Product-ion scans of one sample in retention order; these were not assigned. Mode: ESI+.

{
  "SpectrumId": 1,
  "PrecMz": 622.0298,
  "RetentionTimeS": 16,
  "m_z": [622.0296,558.0135,540.0051,480.9875,477.9960,475.9986,415.9824,413.9726,411.9875,393.9722,352.9561,351.9626,333.9517,331.9514,329.9572,290.9260,289.9439,288.9286,285.9474,274.9306,248.9215,247.9298,245.9359,243.9385,229.9206,228.9084,227.9273,125.9950],
  "height": [100,3,13,2,4,4,3,2,3,7,2,3,2,4,3,3,3,2,3,3,2,4,3,2,4,3,8,2]
}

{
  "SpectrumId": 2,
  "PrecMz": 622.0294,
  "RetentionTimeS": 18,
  "m_z": [622.0290,558.0150,540.0057,477.9923,475.9948,455.9898,413.9726,393.9713,373.9583,331.9517,311.9465,309.9570,290.9267,289.9436,288.9310,287.9476,274.9330,269.9332,250.9102,248.9174,247.9348,246.9184,243.9448,232.9196,229.9211,227.9301,224.9628,212.9190],
  "height": [100,5,15,3,3,2,2,4,2,3,3,3,3,2,2,5,3,2,2,2,3,3,2,2,2,2,2,2]
}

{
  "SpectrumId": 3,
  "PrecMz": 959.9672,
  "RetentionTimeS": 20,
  "m_z": [959.9666,958.0162,955.9481,928.0620,922.0178,901.0508,868.0778,799.5009,788.0052,677.6039,599.7382,564.7426,550.0543,530.2883,472.0945,451.0294,427.9545,423.9270,393.1339,368.9753,324.9487,321.0077,317.9531,293.8610,291.9086,248.0475,232.9182,175.0400],
  "height": [100,20,10,12,31,12,10,17,14,12,12,11,11,12,18,12,14,12,10,15,12,12,18,11,18,14,10,13]
}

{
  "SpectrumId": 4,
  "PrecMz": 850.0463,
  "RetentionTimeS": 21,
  "m_z": [850.0536,808.9975,808.0063,716.0562,708.1641,681.6334,675.9794,649.3123,610.2947,597.9044,548.7844,523.9772,481.0494,431.9438,429.9424,401.9322,357.9514,347.9223,324.9243,275.8720,245.9389,227.9210,227.0482,225.9296,216.9564,212.9188,198.9759,183.9518],
  "height": [28,17,100,5,4,5,5,4,4,5,4,4,4,4,4,5,5,5,4,5,9,4,4,4,4,5,4,4]
}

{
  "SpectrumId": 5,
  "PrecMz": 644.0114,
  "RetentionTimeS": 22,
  "m_z": [644.0168,637.8961,615.4896,611.0711,597.7114,594.7471,545.2030,545.0184,536.8524,532.7706,532.7463,508.7920,472.2318,417.8328,403.1422,359.2499,349.7875,339.2274,335.1707,328.7948,311.1679,303.1776,270.9856,270.8116,246.9002,234.9818,183.0074,82.9452],
  "height": [100,12,11,9,5,7,10,8,8,8,8,12,10,11,10,7,8,7,10,9,8,8,8,5,9,16,15,14]
}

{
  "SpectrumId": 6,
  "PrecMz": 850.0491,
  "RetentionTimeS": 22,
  "m_z": [850.0389,809.0037,807.9978,771.8790,655.9750,636.8727,628.6996,563.9576,505.6935,504.9086,495.8511,356.0373,347.9899,339.9402,319.9399,299.9343,297.9318,256.9707,248.9168,245.9385,228.9119,227.9250,215.0325,201.7628,194.0097,182.9682,155.9791,111.9777],
  "height": [41,20,100,7,5,6,5,5,5,7,5,5,6,6,12,8,8,6,9,6,7,8,6,4,8,5,5,9]
}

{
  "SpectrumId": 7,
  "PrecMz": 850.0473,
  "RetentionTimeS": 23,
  "m_z": [850.0459,808.9987,808.0051,807.9304,782.5756,766.5844,694.0110,687.3913,677.9793,675.9766,563.9659,561.9797,550.9124,391.9334,338.9512,332.9723,328.9838,319.9371,297.9514,253.9833,250.9066,246.9275,245.9364,228.9079,210.9346,178.0028,175.9916,175.0318],
  "height": [17,13,100,7,7,5,6,6,5,13,5,7,6,6,9,5,7,10,7,5,7,5,16,9,9,7,7,9]
}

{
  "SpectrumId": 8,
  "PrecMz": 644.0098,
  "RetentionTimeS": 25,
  "m_z": [644.0059,603.1827,587.7521,574.9387,554.2004,514.9067,513.8715,501.0578,447.0507,434.9322,416.0627,403.2181,366.9262,360.9562,360.8148,309.1234,288.0689,270.9521,259.9700,201.9846,183.0214,175.0355],
  "height": [100,9,16,30,8,14,20,15,15,19,10,17,9,9,15,13,16,11,18,13,8,16]
}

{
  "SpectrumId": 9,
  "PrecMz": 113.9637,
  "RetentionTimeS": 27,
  "m_z": [113.9642,107.0341,100.9443,97.0646],
  "height": [100,14,29,19]
}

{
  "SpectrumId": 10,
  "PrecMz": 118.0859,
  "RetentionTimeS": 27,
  "m_z": [118.0875,104.0264],
  "height": [100,13]
}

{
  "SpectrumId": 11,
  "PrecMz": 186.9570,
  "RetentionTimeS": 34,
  "m_z": [181.9535,181.0392,177.9781,169.0909,167.9147,166.0677,165.1896,165.0106,164.1160,163.9399,163.0287,163.0025,162.9682,162.0049,159.9699,146.9588,145.9581,145.1036,145.0188,144.9621,143.9608,141.9576,127.0415,125.9857,125.9460,114.9581,113.9639,84.9596],
  "height": [12,10,17,19,10,19,12,14,11,52,18,17,9,15,25,11,14,14,19,12,14,32,12,31,14,13,10,100]
}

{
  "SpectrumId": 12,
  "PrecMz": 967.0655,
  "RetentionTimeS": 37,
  "m_z": [923.9705,923.3702,923.0086,922.0175,921.9122,921.8353,916.0116,909.2673,829.0690,797.2092,792.5211,789.9760,779.0116,770.7416,723.1090,698.9107,677.9904,666.8215,627.8499,565.9586,506.1794,483.7964,452.6904,339.9352,338.0106,305.9330,281.0694],
  "height": [8,6,7,100,8,10,8,7,10,10,10,7,8,3,7,6,4,10,4,8,6,3,11,5,6,16,10]
}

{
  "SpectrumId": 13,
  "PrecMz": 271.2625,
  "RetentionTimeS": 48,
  "m_z": [271.2608,257.0056,247.0848,240.9445,231.9308,229.2233,229.0881,213.9195,209.0077,197.0109,176.9907,155.1411,144.9872,141.9894,135.0099,126.9527],
  "height": [100,15,14,15,22,16,16,15,12,16,11,14,14,14,15,14]
}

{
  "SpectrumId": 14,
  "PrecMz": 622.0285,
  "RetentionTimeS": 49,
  "m_z": [622.0297,558.0256,540.0051,493.9955,478.0001,476.0094,455.9857,417.0214,393.9660,351.9649,336.9463,332.9520,331.9542,329.9556,292.9214,289.9417,287.9430,271.9320,269.9329,248.9202,246.9156,245.9354,243.9415,229.9245,227.9256,226.9786,212.9230,196.9295],
  "height": [100,2,10,2,4,3,3,2,2,4,2,2,5,3,2,5,2,2,3,6,4,3,3,2,7,2,2,3]
}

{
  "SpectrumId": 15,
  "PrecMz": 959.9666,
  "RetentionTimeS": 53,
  "m_z": [959.9723,957.9962,943.9879,922.0074,799.8064,785.1874,739.3392,721.1486,711.9421,710.2449,690.6567,688.9197,688.2614,524.8815,454.9332,441.9961,409.9181,386.8625,376.9165,333.7341,323.8476,313.0403,271.9190,253.9033,225.9319,212.9659,145.0850,124.0441],
  "height": [100,26,8,9,7,16,9,11,7,9,6,11,6,6,10,5,12,6,9,15,8,8,7,11,8,7,15,10]
}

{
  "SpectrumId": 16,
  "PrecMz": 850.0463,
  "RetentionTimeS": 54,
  "m_z": [850.0393,808.9973,808.0870,808.0023,807.8882,804.6295,773.1467,695.9963,675.9796,668.7947,659.4797,583.9852,569.7844,568.1564,542.9752,499.0095,388.3191,371.9803,362.8183,348.7501,338.9345,254.0134,248.9113,246.9172,228.8729,227.9262,212.9119,164.9558],
  "height": [23,13,6,100,9,5,6,9,22,5,6,6,6,6,5,5,8,6,6,4,6,7,5,6,6,15,4,4]
}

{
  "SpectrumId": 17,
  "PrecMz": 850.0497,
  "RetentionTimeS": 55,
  "m_z": [850.0458,809.7110,809.0034,808.0012,798.8674,761.9997,757.8167,699.8354,694.8970,675.9678,672.3604,592.7534,563.9555,563.8224,543.9639,508.8784,482.9977,441.9984,410.7885,344.9387,319.9464,314.9756,256.9684,248.9152,245.9364,227.9286,225.9338,213.9777],
  "height": [32,6,10,100,6,6,6,5,5,17,5,7,7,7,12,5,7,7,9,6,13,6,7,11,7,6,5,7]
}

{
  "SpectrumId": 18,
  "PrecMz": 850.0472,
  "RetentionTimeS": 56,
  "m_z": [832.5445,809.0060,808.2363,808.0045,695.9886,677.9896,675.9675,592.0381,530.1782,473.7565,460.9866,436.7857,427.7737,358.9240,348.7353,323.9378,317.9372,299.9267,262.9540,247.9345,245.9386,245.8217,230.9404,229.0013,217.8303,216.9553,201.9932,122.0040],
  "height": [5,16,6,100,6,6,7,6,7,6,6,6,9,6,6,8,5,12,6,8,12,6,8,5,6,6,7,6]
}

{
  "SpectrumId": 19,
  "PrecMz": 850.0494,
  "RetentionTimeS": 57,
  "m_z": [850.0466,808.0005,724.3572,578.6974,563.9342,545.0898,496.9524,455.1575,451.9453,431.9478,412.0211,402.3908,399.1144,391.9380,373.0193,359.9344,319.9373,303.2278,299.9229,285.9094,243.9385,235.8621,232.9164,230.9268,209.9611,195.1017,80.9460,79.9723],
  "height": [17,100,9,9,7,7,6,9,6,10,9,12,6,8,10,10,9,6,10,9,21,7,9,7,7,8,6,6]
}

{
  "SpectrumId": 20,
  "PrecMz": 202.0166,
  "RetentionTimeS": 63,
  "m_z": [193.0434,189.0432,185.9953,179.0268,178.9968,177.9775,169.0882,161.9714,160.9667,159.9706,154.9639,145.9691,144.0943,144.0004,143.1333,142.9581,141.9590,141.9059,141.0523,136.9523,133.9859,131.9738,130.9660,125.0865,118.9425,97.9677,90.9491,84.9620],
  "height": [8,11,7,9,23,10,8,10,13,82,10,8,8,12,9,8,100,11,8,11,8,17,13,8,28,31,9,14]
}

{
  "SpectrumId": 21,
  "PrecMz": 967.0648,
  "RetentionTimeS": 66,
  "m_z": [924.0236,922.0106,868.5500,862.6405,853.6473,789.9841,780.4658,769.0647,757.7020,730.7250,679.4483,677.9744,675.9925,654.9554,644.8205,637.6885,619.7979,578.8218,563.8370,444.7366,363.7257,321.9152,320.9182,294.9987,266.9291,250.9116,244.9260,229.9248],
  "height": [5,100,5,9,4,8,5,5,7,4,5,12,9,9,10,16,13,5,8,5,8,8,6,6,6,6,9,7]
}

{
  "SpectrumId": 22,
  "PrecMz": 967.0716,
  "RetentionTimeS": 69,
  "m_z": [924.0424,923.0217,922.0142,921.9343,919.6648,828.4123,806.0876,803.5950,798.3983,790.9822,789.9920,787.3869,784.7739,778.8619,769.9449,742.9304,731.7222,715.6944,698.9479,668.8767,668.7184,648.6199,622.0466,545.9634,501.8275,382.2072,344.9250,229.9188],
  "height": [10,9,100,6,7,6,6,13,11,6,10,8,6,5,9,8,9,7,9,6,9,6,13,9,6,14,9,6]
}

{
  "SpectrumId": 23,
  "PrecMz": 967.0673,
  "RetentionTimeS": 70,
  "m_z": [923.0030,922.0116,881.3840,872.0565,864.2350,806.4947,798.7856,653.1448,649.0643,568.9914,559.8226,548.1296,519.0750,505.1027,479.8884,474.4479,454.9561,432.9863,392.9411,389.9438,341.9296,321.9388,319.9318,305.2412,232.9212,225.0383,211.8425,194.9530],
  "height": [8,100,8,8,11,8,7,10,9,7,7,10,10,7,7,10,9,6,7,10,6,9,11,9,9,9,9,13]
}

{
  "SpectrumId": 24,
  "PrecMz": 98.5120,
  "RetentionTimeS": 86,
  "m_z": [97.0101,96.1230,96.0603,96.0101,95.8908,89.9913,87.0047,81.0654,76.0173],
  "height": [17,17,6,25,11,18,100,11,14]
}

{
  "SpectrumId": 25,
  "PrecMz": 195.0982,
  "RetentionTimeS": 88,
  "m_z": [195.0991,190.9853,181.7819,176.9388,152.0104,151.0396,138.0663,137.0629,135.0471,112.0757,108.0533,106.9893,99.0060,94.0655,91.0528],
  "height": [100,14,12,12,14,13,11,11,11,6,10,5,10,7,12]
}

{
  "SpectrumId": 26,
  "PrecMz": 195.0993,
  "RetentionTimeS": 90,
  "m_z": [195.0958,190.9997,178.0944,177.1243,177.0537,172.9696,171.0052,170.9430,165.9866,144.0529,137.0169,135.0430,135.0054,129.9864,127.9541,113.9612],
  "height": [100,9,9,9,7,9,11,8,6,9,7,32,3,8,6,10]
}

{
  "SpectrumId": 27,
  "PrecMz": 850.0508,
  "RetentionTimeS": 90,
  "m_z": [850.0558,809.9839,808.9932,807.9932,807.9326,749.7634,720.4825,694.1523,677.9736,583.9669,563.9586,559.9387,458.9112,452.9222,439.9773,435.8149,372.9107,359.9523,339.9321,319.9368,245.9337,228.9114,221.0328,216.9924,216.9518,187.9584,174.7981,161.9496],
  "height": [15,14,13,100,8,7,12,8,10,8,7,7,8,7,7,8,8,8,6,13,18,7,10,7,7,6,7,8]
}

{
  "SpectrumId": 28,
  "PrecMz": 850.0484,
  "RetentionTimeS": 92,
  "m_z": [813.6141,809.0023,808.0011,718.0204,700.7933,633.6406,622.8925,592.8738,512.9395,478.6696,417.2187,410.0979,364.7016,349.9111,349.0003,335.9541,330.8901,329.9734,248.9122,246.9172,241.9529,237.9750,228.9117,225.9285,151.9781,107.0317,82.9457,80.9495],
  "height": [5,11,100,5,7,5,6,5,6,5,5,6,5,6,5,5,8,5,5,10,5,5,6,5,5,6,6,6]
}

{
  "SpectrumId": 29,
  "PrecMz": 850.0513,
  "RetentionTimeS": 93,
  "m_z": [809.0049,808.0058,807.8860,702.9096,695.9380,675.9966,666.8294,665.2179,655.9689,576.3674,563.7113,549.8744,503.7035,472.0624,471.9486,432.9674,407.0280,339.9355,322.0493,305.7773,259.8527,249.9247,245.9384,227.9242,216.9554,187.9436,183.9522,181.9568],
  "height": [11,100,8,8,8,33,10,11,13,11,8,11,7,10,13,12,8,8,13,10,11,8,12,20,13,8,10,12]
}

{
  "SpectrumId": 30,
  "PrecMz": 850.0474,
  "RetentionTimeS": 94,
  "m_z": [850.0474,809.0507,808.9777,808.0000,807.2776,770.4011,752.9312,638.0966,624.9896,496.7118,461.9958,451.9499,359.9433,345.1102,321.0009,319.9361,317.9344,314.7202,288.0004,228.9039,200.1036,175.0312,169.0390,164.9613,153.0058,152.1037,146.9799,132.9855],
  "height": [16,6,15,100,9,8,8,8,7,11,6,8,12,6,9,6,10,6,7,9,6,7,10,7,8,7,8,7]
}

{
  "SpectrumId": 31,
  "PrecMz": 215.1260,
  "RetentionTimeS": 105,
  "m_z": [215.1261,211.0115,199.1678,194.9758,193.0218,183.0848,174.9726,172.9559,165.1003,157.9657,155.0068,151.9424,149.9356,133.9323,130.0463,114.9805,112.9876,100.9918,92.8972],
  "height": [100,11,15,13,17,24,12,18,14,8,15,16,16,20,18,16,19,12,19]
}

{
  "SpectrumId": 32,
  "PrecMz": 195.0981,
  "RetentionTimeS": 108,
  "m_z": [179.0638,178.9120,167.0939,155.9733,154.9389,153.9910,152.9359,150.1028,138.0679,135.0434,135.0001,131.9701,131.9522,122.8679,101.9412,98.9739,97.9911],
  "height": [10,19,26,27,28,29,57,38,100,28,26,13,19,24,33,32,31]
}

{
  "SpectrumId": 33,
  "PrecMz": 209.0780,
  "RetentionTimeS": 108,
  "m_z": [209.0768,205.9649,205.9285,200.0419,193.0161,191.0729,188.1122,175.0981,166.9583,151.0028,126.9991,124.0836,116.9646,106.9928],
  "height": [100,12,15,14,13,20,16,23,5,9,16,15,16,18]
}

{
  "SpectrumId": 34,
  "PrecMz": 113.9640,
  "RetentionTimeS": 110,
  "m_z": [113.9640,95.0847,90.9509],
  "height": [100,6,7]
}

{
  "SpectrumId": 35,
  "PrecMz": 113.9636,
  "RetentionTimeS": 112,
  "m_z": [113.9639,100.9471,96.0479],
  "height": [100,8,10]
}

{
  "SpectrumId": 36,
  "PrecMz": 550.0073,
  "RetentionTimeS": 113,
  "m_z": [536.9904,527.9982,527.5004,527.3873,526.9882,526.4933,507.5197,507.4822,499.0013,498.4989,458.8032,444.8648,349.8531,332.9233,315.2114,315.1203,298.8829,273.7755,268.9937,268.0658,247.9268,233.0134,229.9214,166.9554,149.0145,133.9677,115.9584,95.0094],
  "height": [16,65,44,16,100,29,16,33,18,24,16,21,17,15,18,25,16,17,14,15,16,15,16,32,15,34,33,14]
}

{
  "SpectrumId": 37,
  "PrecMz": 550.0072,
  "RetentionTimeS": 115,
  "m_z": [548.0271,538.5007,527.4887,526.9899,526.4857,518.6801,518.4982,507.4978,498.9886,498.4900,460.0251,452.9490,445.7709,415.9793,379.9940,348.9438,321.9307,320.9275,318.0257,283.0143,279.9609,268.7897,247.9304,214.9046,135.0022,133.9699,116.9621,83.0238],
  "height": [22,22,52,100,18,15,15,17,14,15,16,15,17,15,14,17,15,16,18,20,17,14,15,13,14,21,14,17]
}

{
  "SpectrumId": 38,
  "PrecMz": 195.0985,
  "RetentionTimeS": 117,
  "m_z": [195.0968,183.9721,170.9893,170.9390,155.0009,153.1013,152.9727,149.0198,148.9277,138.0660,135.0455,134.9879,133.0879,117.9342,111.0793,108.9910,108.9125],
  "height": [100,11,10,5,12,9,25,16,8,13,31,17,21,14,6,17,12]
}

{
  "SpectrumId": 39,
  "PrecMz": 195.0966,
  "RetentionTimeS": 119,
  "m_z": [195.0976,183.0365,166.0353,155.0258,154.9896,152.0914,135.0442,135.0194,133.9690,125.0053,119.0109],
  "height": [100,12,13,11,6,28,41,23,14,12,18]
}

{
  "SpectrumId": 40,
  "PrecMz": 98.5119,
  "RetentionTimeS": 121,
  "m_z": [96.1043,96.0102,90.9480,87.0031],
  "height": [7,52,15,100]
}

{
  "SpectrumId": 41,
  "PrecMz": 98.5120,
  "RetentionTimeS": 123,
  "m_z": [96.0100,90.9440,87.0037,79.9836],
  "height": [49,9,100,17]
}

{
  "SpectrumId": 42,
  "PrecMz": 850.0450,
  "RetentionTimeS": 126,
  "m_z": [850.0574,810.0073,809.0001,808.0005,759.8787,698.0871,667.7419,618.0748,588.7997,583.9807,543.9447,526.8836,512.7916,468.4164,452.9484,395.7735,383.9438,364.8882,356.9668,344.1304,306.9949,264.9331,245.9390,238.9539,234.9630,195.0988,176.9135,144.9957],
  "height": [25,11,15,100,11,10,13,12,11,11,11,10,11,12,13,13,15,10,20,10,11,14,15,12,13,10,10,12]
}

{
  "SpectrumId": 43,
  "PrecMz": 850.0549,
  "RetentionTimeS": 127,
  "m_z": [809.0009,807.9990,749.9666,709.5887,695.7496,686.2192,675.9850,674.2957,669.3986,566.9583,542.8398,512.9012,500.9989,451.9481,374.1944,339.0549,327.9804,320.8192,299.9306,265.0013,256.9681,248.9061,227.0003,212.9115,185.9558,124.0745,115.0398,80.9482],
  "height": [51,100,11,11,10,12,26,14,10,9,12,12,12,12,12,10,14,16,21,11,9,12,9,11,8,10,12,11]
}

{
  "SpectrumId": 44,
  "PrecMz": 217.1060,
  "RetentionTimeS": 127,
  "m_z": [217.1066,206.0983,200.1019,193.0120,178.9989,176.9992,174.9982,174.9704,165.0112,158.9834,158.0033,152.9976,146.8980,145.1875,145.0523,137.9228,135.0043,134.9857,125.9801,107.0827,84.9595,78.9969],
  "height": [100,12,8,13,10,20,20,10,22,10,15,43,11,10,8,13,10,12,8,15,23,16]
}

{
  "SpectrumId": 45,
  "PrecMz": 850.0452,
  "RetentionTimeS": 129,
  "m_z": [850.0419,809.0014,808.0059,752.1149,695.9585,694.4882,677.9630,669.3593,635.9816,614.8281,563.9794,543.9586,503.8534,493.7983,438.8192,431.9475,395.8761,389.9467,361.8401,339.9451,321.9403,321.8341,293.9099,258.9548,248.9174,225.9258,216.9602,212.9089],
  "height": [36,6,100,6,6,6,10,7,11,6,13,6,11,6,6,6,6,8,8,9,6,8,10,7,8,10,6,8]
}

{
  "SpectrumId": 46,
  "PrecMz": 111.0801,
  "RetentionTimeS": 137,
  "m_z": [111.0785,106.0134,99.1237,99.0118,97.0018,96.0082,88.0512,87.0042,79.0189,78.0025,76.0172,75.0707],
  "height": [55,17,7,19,26,100,21,78,20,43,19,25]
}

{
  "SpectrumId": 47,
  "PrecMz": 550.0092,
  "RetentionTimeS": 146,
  "m_z": [548.4796,537.9979,537.0092,528.4935,527.9865,526.9886,526.5101,525.9920,517.2010,507.5046,501.5094,498.4975,488.9431,458.9254,437.4484,422.9313,412.8719,353.9306,326.4052,320.0322,216.9525,195.0327,167.0721,146.9259,133.9681,131.0036,115.9577,112.9645],
  "height": [13,14,24,15,49,100,15,13,15,28,14,19,13,18,16,14,16,13,17,12,13,14,12,14,22,13,36,13]
}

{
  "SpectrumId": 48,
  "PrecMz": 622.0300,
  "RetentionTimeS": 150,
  "m_z": [622.0277,586.8475,558.0165,540.0059,479.9864,477.9821,476.9900,475.9910,455.9873,415.9734,413.9787,395.9907,395.9568,394.9862,377.8104,336.9456,333.9426,331.9563,299.0674,297.0428,290.9315,274.9380,269.9379,247.9318,245.9393,232.9226,227.9204,186.9634],
  "height": [100,2,3,10,3,2,2,4,2,3,4,2,4,2,2,2,2,3,2,2,3,2,2,2,3,2,2,2]
}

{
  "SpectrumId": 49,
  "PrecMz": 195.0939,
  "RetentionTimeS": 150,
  "m_z": [195.0947,172.9455,154.0947,153.0033,140.9543,138.0623,137.9621,137.0956,137.0610,132.0937,116.9639,110.9756,104.9807,94.0628,81.0193],
  "height": [100,23,20,18,19,10,29,26,28,31,23,28,25,28,19]
}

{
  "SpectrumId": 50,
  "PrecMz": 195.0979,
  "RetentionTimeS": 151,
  "m_z": [190.9894,186.9670,179.1064,177.0477,175.9768,171.0138,164.9927,155.9722,153.0674,151.1133,138.0663,137.0973,136.9860],
  "height": [20,44,35,38,71,47,67,49,65,60,100,75,53]
}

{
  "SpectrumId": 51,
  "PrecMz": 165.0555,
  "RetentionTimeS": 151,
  "m_z": [165.0560,162.0096,160.9579,149.0105,148.0899,147.0774,143.9954,125.9860,119.0493,117.9342,84.9565,79.0511],
  "height": [100,22,15,9,10,13,15,21,11,13,11,11]
}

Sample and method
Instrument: maXis 4G
Run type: blank
Dataset: Nobel twin study blood plasma
Keywords: blood, serum, twins, NAFLD, Cirrhosis
Repository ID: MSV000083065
